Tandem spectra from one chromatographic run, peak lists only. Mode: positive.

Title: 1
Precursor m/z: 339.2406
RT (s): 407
mass,Rel. Int.
273.889,100
315.107,98
309.175,93
284.156,87
337.108,68
152.942,63
271.928,59
271.017,50
287.224,38
152.023,17
159.800,15

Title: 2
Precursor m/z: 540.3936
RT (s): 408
mass,Rel. Int.
227.200,100
228.202,12
103.075,3
147.100,3
523.381,2

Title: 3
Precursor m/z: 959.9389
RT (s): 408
mass,Rel. Int.
374.076,100
939.666,69
415.249,64
953.994,59
136.921,58
427.290,58
823.199,55
680.432,50
340.901,49
884.961,48
531.178,46
843.271,45
938.882,44
775.454,42
407.199,40
957.569,40
599.739,39
751.360,39

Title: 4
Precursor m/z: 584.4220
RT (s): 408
mass,Rel. Int.
227.201,100
228.204,49
309.294,35
560.965,35
287.169,34
368.893,33
325.164,32
554.285,31
330.141,29
147.094,29
281.924,29
383.176,28
425.345,28
470.322,28
89.062,27
420.232,27
161.134,24
567.462,24

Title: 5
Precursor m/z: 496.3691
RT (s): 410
mass,Rel. Int.
227.200,100
228.202,8
103.075,5
479.362,4
213.109,2
359.282,2
206.994,2

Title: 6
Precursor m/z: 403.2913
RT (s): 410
mass,Rel. Int.
385.296,100
129.054,97
325.276,60
313.258,27
347.828,27
336.362,26
339.225,25
400.307,24
278.862,24
332.857,24
240.247,22
299.189,20
401.295,20
239.225,20
307.004,19
171.010,17
221.232,16
401.270,16

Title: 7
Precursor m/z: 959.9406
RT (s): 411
mass,Rel. Int.
339.250,100
741.633,64
896.316,49
152.080,48
315.101,46
919.860,46
739.433,46
385.272,43
353.214,38
427.203,37
545.204,34
516.761,34
570.027,33
342.244,32
461.235,32
883.164,32
553.263,32
471.326,31

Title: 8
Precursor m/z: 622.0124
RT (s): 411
mass,Rel. Int.
540.003,100
619.424,73
339.246,72
393.968,72
245.934,61
483.961,59
227.138,57
620.440,56
415.971,55
558.021,54
381.220,53
243.146,52
292.933,51
261.094,50
373.964,50
540.998,49
155.114,47
476.005,46

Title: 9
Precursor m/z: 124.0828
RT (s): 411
mass,Rel. Int.
124.087,100
124.039,11
123.097,9
124.164,3

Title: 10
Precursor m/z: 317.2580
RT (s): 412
mass,Rel. Int.
299.257,100
225.223,91
300.263,43
248.941,23
226.229,19
297.169,18
109.100,15
315.072,14
297.097,13
225.283,13
315.167,13
243.229,10
299.181,10
301.151,9
137.131,8
241.216,8
281.167,8
294.756,6

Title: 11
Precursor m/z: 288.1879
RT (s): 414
mass,Rel. Int.
119.084,100
136.111,24
95.048,17
256.955,15
111.115,14
135.078,14
270.860,14
80.946,14
136.086,12
249.206,2

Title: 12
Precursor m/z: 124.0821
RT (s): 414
mass,Rel. Int.
124.086,100
79.016,22

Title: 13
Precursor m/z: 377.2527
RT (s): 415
mass,Rel. Int.
164.088,100
324.164,60
195.124,58
306.855,58
99.045,50
215.055,48
140.035,46
187.084,46
109.099,43
357.224,35
256.240,34
359.136,34
358.901,32
356.922,30
337.088,30
369.187,17
314.037,12

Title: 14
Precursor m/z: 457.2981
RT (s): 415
mass,Rel. Int.
311.303,100
341.882,100
233.099,95
144.106,89
280.013,86
377.373,83
268.875,83
437.968,81
370.901,77
287.181,77
440.851,73
341.312,69
440.214,67
455.246,58
302.051,57
304.192,57
438.206,45
439.194,45

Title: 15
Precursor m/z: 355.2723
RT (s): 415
mass,Rel. Int.
347.191,100
91.052,71
353.272,57
181.024,53
288.924,53
289.143,52
353.233,50
303.178,38
320.876,34
249.056,29
315.185,28
270.929,12

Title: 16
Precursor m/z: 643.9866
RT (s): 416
mass,Rel. Int.
133.084,100
177.112,96
642.475,90
255.235,85
641.853,73
593.338,67
334.197,65
358.236,62
311.298,57
89.059,52
438.345,52
473.232,52
342.888,51
504.332,51
304.869,49
322.188,48
640.889,45
463.248,44

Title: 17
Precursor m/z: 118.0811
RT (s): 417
mass,Rel. Int.
102.962,100
81.253,24

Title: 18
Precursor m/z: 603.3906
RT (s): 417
mass,Rel. Int.
89.058,100
199.004,94
384.742,88
311.297,81
311.370,75
251.141,74
391.309,73
175.092,72
87.042,70
259.819,60
312.179,59
373.232,59
256.820,57
466.828,57
221.138,56
403.959,56
413.071,55
569.321,54

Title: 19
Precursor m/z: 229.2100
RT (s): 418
mass,Rel. Int.
229.212,100
89.058,52
103.074,36
149.129,32
195.013,18
117.093,18
191.021,17
192.181,14
139.117,13
90.975,10
211.981,7
91.020,4

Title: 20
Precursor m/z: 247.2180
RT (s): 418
mass,Rel. Int.
229.214,100
95.085,42
207.031,34
85.100,30
131.004,30
117.087,28
212.147,28
245.098,27
207.181,23
211.062,20
228.827,19
202.056,17
108.044,6
190.194,6
221.150,5

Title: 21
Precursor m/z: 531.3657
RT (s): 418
mass,Rel. Int.
471.245,100
251.082,79
498.494,76
513.383,75
255.880,71
511.997,58
303.323,56
500.485,52
509.222,51
231.084,51
303.172,49
473.953,49
471.179,49
124.083,47
97.100,47
312.305,46
283.267,44
321.235,44

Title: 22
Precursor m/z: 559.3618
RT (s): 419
mass,Rel. Int.
244.903,100
346.887,97
164.108,84
185.161,84
386.884,76
477.223,72
266.150,66
556.477,65
352.320,61
133.084,58
423.314,58
540.403,58
557.447,57
283.261,56
447.228,56
401.289,55
348.899,54
331.171,52

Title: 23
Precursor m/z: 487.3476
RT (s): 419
mass,Rel. Int.
485.112,100
392.216,25
484.761,24
214.886,21
448.270,21
133.096,20
343.954,19
356.810,18
421.818,18
407.753,17
151.108,17
437.239,16
381.449,16
193.117,16
439.188,15
485.324,12
451.836,11
251.171,10

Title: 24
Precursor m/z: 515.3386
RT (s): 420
mass,Rel. Int.
267.158,100
513.357,85
356.302,83
450.535,81
260.219,58
269.251,53
321.239,52
403.266,52
453.345,51
315.254,50
263.238,48
498.479,48
223.167,44
465.303,44
342.876,44
407.055,44
258.157,38
445.330,37

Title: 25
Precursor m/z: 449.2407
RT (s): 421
mass,Rel. Int.
369.297,100
370.300,17
329.296,11
141.167,10
165.058,9
349.344,9
397.325,8
356.846,8
401.267,7
386.890,7
399.031,7
447.343,7
221.118,7
411.201,6
412.208,6
430.221,6
172.121,5
446.017,4

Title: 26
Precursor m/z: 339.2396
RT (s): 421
mass,Rel. Int.
252.087,100
326.402,99
337.072,84
271.191,57
203.833,20
231.294,20

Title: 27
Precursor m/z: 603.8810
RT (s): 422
mass,Rel. Int.
255.233,100
256.234,24
133.085,15
147.102,14
570.358,8
561.326,8
249.145,8
211.066,7
487.320,7
203.091,7
445.730,7
177.114,7
202.999,6
308.988,6
339.255,6
531.412,6
327.209,6
558.789,6

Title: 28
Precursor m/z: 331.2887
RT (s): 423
mass,Rel. Int.
329.238,100
268.970,85
82.942,81
212.027,79
313.220,79
134.999,72
329.265,67
329.188,60
268.921,44
297.000,25
101.056,23
250.307,16

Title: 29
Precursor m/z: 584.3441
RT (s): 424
mass,Rel. Int.
255.230,100
256.235,29
581.883,23
582.385,17
283.264,17
581.362,12
383.819,11
548.850,10
173.140,9
109.099,9
387.330,8
236.155,8
301.271,8
133.085,8
512.762,7
343.882,7
171.057,7
175.109,7

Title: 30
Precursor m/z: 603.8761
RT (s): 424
mass,Rel. Int.
255.239,100
601.399,80
277.206,77
458.818,75
377.221,73
455.271,66
109.101,61
569.329,61
481.815,57
174.982,54
332.855,53
485.299,52
584.112,48
252.076,46
531.130,46
311.289,44
221.019,42
559.323,42

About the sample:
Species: Homo sapiens
Acquired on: maXis
Run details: clinical group: healthy; material: facial skin swab; extract: ethanol-water 1:1; method: C18 reverse phase, ESI positive, maXis
Study: Shiseido skin samples
